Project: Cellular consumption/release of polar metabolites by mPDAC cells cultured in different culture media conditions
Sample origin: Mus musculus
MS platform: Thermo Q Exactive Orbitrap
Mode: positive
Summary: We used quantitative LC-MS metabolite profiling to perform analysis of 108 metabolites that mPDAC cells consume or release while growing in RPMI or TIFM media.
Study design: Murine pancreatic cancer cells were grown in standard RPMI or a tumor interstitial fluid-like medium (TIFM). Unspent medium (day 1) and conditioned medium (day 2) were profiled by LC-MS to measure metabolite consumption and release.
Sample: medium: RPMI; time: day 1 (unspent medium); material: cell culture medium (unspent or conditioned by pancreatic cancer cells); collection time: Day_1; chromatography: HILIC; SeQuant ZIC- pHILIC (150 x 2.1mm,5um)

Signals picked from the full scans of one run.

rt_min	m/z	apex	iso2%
11.71	638.297	1.0e5	-
11.71	599.140	8.3e4	-
11.71	662.512	7.6e4	-
11.71	317.146	7.1e4	-
11.71	362.173	7.0e4	-
11.71	159.514	6.3e4	-
11.71	353.167	5.7e4	-
11.71	278.212	5.3e4	-
11.71	208.128	5.1e4	-
11.71	158.611	4.8e4	-
11.71	411.562	4.8e4	-
11.71	431.066	4.7e4	-
11.71	84.543	4.4e4	-
11.71	312.403	4.4e4	-
11.71	237.907	4.3e4	-
11.71	276.108	4.3e4	-
11.73	337.145	3.3e5	-
11.73	337.206	2.1e5	-
11.73	359.155	1.9e5	-
11.73	301.151	1.2e5	-
11.73	129.076	6.1e4	-
11.73	424.000	5.7e4	-
11.73	114.092	5.2e4	-
11.73	197.556	4.6e4	-
11.73	256.783	4.2e4	-
11.75	300.893	8.6e4	-
11.75	337.260	7.7e4	-
11.75	335.134	7.0e4	-
11.75	242.159	6.1e4	-
11.75	204.124	6.0e4	-
11.75	159.634	5.3e4	-
11.75	92.482	4.8e4	-
11.75	294.155	4.7e4	-
11.75	188.445	4.4e4	-
11.77	668.231	5.7e4	-
11.79	335.157	2.4e5	-
11.79	337.114	1.3e5	-
11.79	337.224	1.2e5	-
11.79	257.162	7.0e4	-
11.79	337.332	6.2e4	-
11.79	275.172	5.7e4	-
11.79	330.203	5.4e4	-
11.79	159.516	5.3e4	-
11.79	131.082	5.2e4	-
11.81	142.948	2.9e5	-
11.81	230.140	1.3e5	-
11.81	159.575	1.1e5	-
11.81	171.138	4.9e4	-
11.81	662.498	4.3e4	-
11.83	301.164	1.9e5	-
11.83	257.150	1.4e5	-
11.83	337.236	1.1e5	-
11.83	158.097	8.6e4	-
11.83	306.182	6.6e4	-
11.83	216.124	4.8e4	-
11.83	382.867	4.8e4	-
11.85	323.157	5.7e5	-
11.85	608.239	1.4e5	-
11.85	130.098	1.3e5	-
11.85	331.155	5.1e4	-
11.85	131.091	4.3e4	-
11.85	250.093	4.3e4	-
11.85	140.082	4.2e4	-
11.87	300.109	2.8e5	-
11.87	404.866	6.9e4	-
11.89	233.125	6.3e5	-
11.89	138.055	1.4e5	-
11.89	424.113	6.1e4	-
11.91	427.096	1.2e5	-
11.91	252.145	5.7e4	-
11.91	482.844	4.4e4	-
11.91	110.072	4.3e4	-
11.91	238.156	4.3e4	-
11.93	203.151	1.0e5	-
11.95	213.124	6.0e4	-
11.97	157.074	5.8e4	-
11.99	211.178	3.5e5	-
11.99	164.930	2.1e5	-
11.99	138.055	8.7e4	-
11.99	216.186	4.6e4	-
12.01	117.066	5.8e4	-
12.01	388.159	5.6e4	-
12.01	424.151	5.2e4	-
12.01	137.984	4.8e4	-
12.01	103.956	4.4e4	-
12.03	216.688	2.4e5	-
12.03	340.885	6.1e4	-
12.03	380.895	5.8e4	-
12.03	246.134	5.1e4	-
12.05	183.975	1.2e5	-
12.07	300.180	1.7e5	-
12.07	287.137	1.2e5	-
12.07	220.926	1.2e5	-
12.07	249.120	5.0e4	-
12.11	442.148	3.9e5	-
12.11	86.060	2.0e5	-
12.11	464.130	9.0e4	-
12.11	202.125	7.7e4	-
12.11	295.094	7.0e4	-
12.11	242.908	6.8e4	-
12.15	304.162	5.6e4	-
12.17	315.199	2.3e5	-
12.17	402.877	5.9e4	-
12.21	318.143	5.9e4	-
12.21	375.939	4.3e4	-
12.25	300.133	2.0e5	-
12.25	104.067	5.9e4	-
12.27	273.145	1.0e5	-
12.30	499.226	2.3e5	-
12.30	158.174	1.6e5	-
12.30	302.148	9.0e4	-
12.30	212.106	6.6e4	-
12.32	261.953	4.7e4	-
12.34	291.156	1.3e5	-
12.34	322.911	6.2e4	-
12.36	159.576	4.7e4	-
12.36	405.201	4.5e4	-
12.38	212.106	6.3e4	-
12.38	195.117	5.4e4	-
12.42	372.191	1.6e5	-
12.42	317.117	7.7e4	-
12.44	377.146	4.3e5	-
12.44	164.129	3.0e5	-
12.44	376.143	6.1e4	-
12.44	360.325	4.3e4	-
12.46	633.227	6.2e5	12
12.46	287.137	3.0e5	-
12.46	262.125	6.3e4	-
12.46	137.083	4.9e4	-
12.46	92.071	4.7e4	-
12.48	249.156	9.6e4	-
12.48	632.223	9.3e4	-
12.48	655.209	9.0e4	-
12.48	400.888	8.0e4	-
12.48	269.127	5.5e4	-
12.50	105.074	2.8e5	-
12.52	316.189	7.3e4	-
12.56	261.122	4.5e5	-
12.60	272.118	1.4e5	-
12.60	104.067	5.1e4	-
12.62	176.092	7.1e4	-
12.64	257.100	4.7e4	-
12.66	136.043	4.7e5	-
12.66	138.059	1.2e5	-
12.66	318.125	5.9e4	-
12.70	189.160	1.0e5	-
12.70	262.898	6.8e4	-
12.70	205.948	5.3e4	-
12.74	183.966	2.1e5	-
12.74	257.933	1.2e5	-
12.74	252.978	7.8e4	-
12.74	137.984	6.2e4	-
12.74	342.203	5.4e4	-
12.74	303.915	4.4e4	-
12.76	198.190	4.6e5	-
12.76	142.939	2.6e5	-
12.76	262.889	2.2e5	-
12.76	382.837	5.0e4	-
12.76	204.914	4.9e4	-
12.76	224.992	4.3e4	-
12.78	164.921	2.2e5	-
12.80	221.037	2.9e5	-
12.80	166.087	4.4e4	-
12.84	236.056	1.2e5	-
12.86	133.092	2.2e5	-
12.88	133.081	1.0e5	-
12.88	388.343	5.1e4	-
12.88	226.108	4.5e4	-
12.90	138.108	1.5e5	-
12.90	133.111	1.1e5	-
12.90	212.106	8.7e4	-
12.90	136.097	5.9e4	-
12.90	526.433	4.4e4	-
12.92	130.107	1.1e5	-
12.92	212.085	7.7e4	-
12.92	144.102	6.3e4	-
12.92	189.124	5.1e4	-
12.92	136.106	5.0e4	-
12.92	156.102	4.8e4	-
12.94	133.093	4.9e5	-
12.94	138.109	2.4e5	-
12.94	193.134	2.1e5	-
12.94	212.087	9.1e4	-
12.94	200.129	7.7e4	-
12.94	220.926	7.5e4	-
12.94	187.108	6.0e4	-
12.94	238.119	4.9e4	-
12.94	424.006	4.8e4	-
12.94	182.118	4.7e4	-
12.94	192.160	4.2e4	-
12.96	138.109	2.0e5	-
12.96	133.116	8.5e4	-
12.96	133.076	6.7e4	-
12.96	100.076	4.8e4	-
12.98	133.091	4.0e5	-
12.98	133.106	1.2e5	-
12.98	138.122	1.1e5	-
12.98	133.108	1.1e5	-
12.98	133.086	1.0e5	-
12.98	210.113	6.8e4	-
12.98	138.058	6.6e4	-
12.98	145.986	6.0e4	-
12.98	138.135	5.9e4	-
12.98	136.062	5.4e4	-
12.98	183.113	5.1e4	-
12.98	294.447	4.6e4	-
12.98	245.195	4.3e4	-
13.00	74.079	2.8e5	-
13.00	177.061	2.6e5	-
13.00	195.122	1.5e5	-
13.00	155.079	1.3e5	-
13.00	220.134	1.2e5	-
13.00	265.188	7.0e4	-
13.00	318.301	4.9e4	-
13.02	70.065	5.2e5	-
13.02	134.095	4.5e5	-
13.02	182.078	1.2e5	-
13.02	217.054	1.0e5	-
13.02	211.075	9.1e4	-
13.02	424.154	8.5e4	-
13.02	201.160	8.0e4	-
13.02	212.129	7.8e4	-
13.02	222.071	6.6e4	-
13.02	276.145	6.4e4	-
13.02	270.204	6.1e4	-
13.02	297.021	6.0e4	-
13.02	238.200	6.0e4	-
13.02	553.997	5.7e4	-
13.02	523.460	5.2e4	-
13.02	159.516	5.1e4	-
13.02	216.092	5.0e4	-
13.02	330.203	4.9e4	-
13.02	586.856	4.8e4	-
13.04	139.111	2.3e5	-
13.04	226.181	1.1e5	-
13.04	159.575	9.8e4	-
13.04	173.093	7.2e4	-
13.04	128.350	6.6e4	-
13.04	190.050	6.2e4	-
13.04	213.094	6.0e4	-
13.04	171.138	5.9e4	-
13.04	199.170	5.7e4	-
13.04	680.480	5.7e4	-
13.04	300.202	5.2e4	-
13.04	198.149	4.6e4	-
13.04	281.169	4.5e4	-
13.04	261.044	4.4e4	-
13.06	133.103	5.2e5	-
13.06	138.120	2.4e5	-
13.06	138.110	2.2e5	-
13.06	313.176	1.6e5	-
13.06	123.041	9.4e4	-
13.06	344.186	6.8e4	-
13.06	144.928	6.2e4	-
13.06	202.108	5.5e4	-
13.06	146.093	5.0e4	-
13.06	159.635	4.9e4	-
13.06	419.316	4.9e4	-
13.06	142.098	4.8e4	-
13.06	116.075	4.7e4	-
13.06	198.124	4.7e4	-
13.08	116.090	1.6e5	-
13.08	212.106	1.1e5	-
13.08	120.084	9.2e4	-
13.08	234.186	7.0e4	-
13.08	163.076	6.8e4	-
13.08	138.100	6.6e4	-
13.08	350.415	5.1e4	-
13.08	662.500	4.9e4	-
13.08	168.077	4.6e4	-
13.08	391.961	4.3e4	-
13.10	310.238	1.2e5	-
13.10	138.128	6.4e4	-
13.10	133.120	5.5e4	-
13.10	133.073	5.5e4	-
13.10	482.406	5.2e4	-
13.10	244.130	4.7e4	-
13.10	344.228	4.6e4	-
13.10	155.118	4.3e4	-
13.12	133.083	1.4e5	-
13.12	161.097	1.1e5	-
13.12	138.097	5.2e4	-
13.12	114.092	5.0e4	-
13.12	141.066	4.8e4	-
13.12	402.877	4.8e4	-
13.12	119.100	4.7e4	-
13.12	204.923	4.5e4	-
13.12	172.110	4.2e4	-
13.14	159.572	8.2e4	-
13.14	239.150	6.4e4	-
13.14	142.123	4.7e4	-
13.16	154.087	5.6e4	-
13.16	394.353	5.1e4	-
13.16	246.207	4.7e4	-
13.18	424.124	5.7e4	-
13.20	280.166	1.9e5	-
13.20	164.930	1.6e5	-
13.20	298.220	1.5e5	-
13.20	159.574	7.1e4	-
13.20	227.140	5.5e4	-
13.20	245.150	4.5e4	-
13.20	134.118	4.2e4	-
13.22	438.150	1.5e5	-
13.22	212.084	6.5e4	-
13.22	297.218	6.4e4	-
13.22	131.082	5.0e4	-
13.24	400.888	1.2e5	-
13.24	222.113	7.8e4	-
13.24	138.059	6.9e4	-
13.24	375.938	5.2e4	-
13.24	97.992	5.1e4	-
13.24	638.298	4.8e4	-
13.26	180.045	1.1e5	-
13.28	174.149	7.9e4	-
13.28	416.216	5.5e4	-
13.28	106.046	4.5e4	-
13.36	128.954	4.7e5	-
13.36	196.159	2.0e5	-
13.36	212.106	6.7e4	-
13.36	133.083	4.9e4	-
13.38	168.152	1.7e5	-
13.38	164.113	5.6e4	-
13.40	137.984	4.8e4	-
13.42	320.214	1.3e5	-
13.42	161.129	6.6e4	-
13.47	104.067	5.3e4	-
13.51	203.956	5.1e4	-
13.53	106.972	4.3e4	-
13.57	212.087	5.4e4	-
13.59	319.162	2.3e5	-
13.65	261.122	4.7e5	-
13.65	302.148	1.0e5	-
13.65	176.092	5.7e4	-
13.65	148.061	5.0e4	-
13.67	104.075	5.7e4	-
13.67	374.904	4.3e4	-
13.69	360.324	4.5e4	-
13.71	262.125	6.6e4	-
13.71	335.158	5.6e4	-
13.71	277.095	4.7e4	-
13.73	396.916	4.4e4	-
13.75	193.095	4.7e4	-
13.77	104.074	5.7e4	-
13.83	147.081	4.8e4	-
13.83	250.178	4.3e4	-
13.85	234.918	5.4e4	-
13.87	212.105	6.3e4	-
13.89	638.324	4.6e4	-
13.91	143.040	1.5e5	-
13.91	316.189	9.0e4	-
13.91	79.990	6.1e4	-
13.93	339.177	4.6e4	-
13.95	186.113	4.5e4	-
13.97	204.124	4.6e4	-
13.99	212.106	9.8e4	-
13.99	273.961	5.4e4	-
13.99	481.017	4.4e4	-
13.99	159.516	4.2e4	-
14.01	147.107	3.8e5	-
14.01	149.117	1.9e5	-
14.01	130.082	1.6e5	-
14.01	130.081	1.4e5	-
14.01	147.105	1.3e5	-
14.01	213.094	9.2e4	-
14.01	315.159	6.9e4	-
14.01	119.040	6.2e4	-
14.01	251.136	4.9e4	-
14.01	166.065	4.4e4	-
14.03	84.081	6.3e5	-
14.03	191.077	5.6e5	-
14.03	297.042	5.5e4	-
14.03	335.139	4.7e4	-
14.03	212.165	4.7e4	-
14.03	424.006	4.6e4	-
14.05	169.095	3.3e5	-
14.05	364.221	1.2e5	-
14.05	359.165	1.1e5	-
14.05	130.073	7.6e4	-
14.05	225.091	7.6e4	-
14.05	662.503	6.1e4	-
14.05	668.231	6.0e4	-
14.05	215.095	5.8e4	-
14.05	130.102	5.8e4	-
14.05	267.113	5.5e4	-
14.05	177.128	5.1e4	-
14.05	218.212	4.4e4	-
14.07	152.130	2.9e5	-
14.07	231.070	1.8e5	-
14.07	554.005	6.4e4	-
14.07	135.103	6.3e4	-
14.07	196.081	6.0e4	-
14.07	135.123	5.5e4	-
14.07	138.058	4.2e4	-
14.09	212.085	1.1e5	-
14.09	293.219	8.2e4	-
14.09	168.069	5.7e4	-
14.09	503.000	4.5e4	-
14.11	148.110	3.9e5	-
14.11	147.127	1.7e5	-
14.11	147.100	1.2e5	-
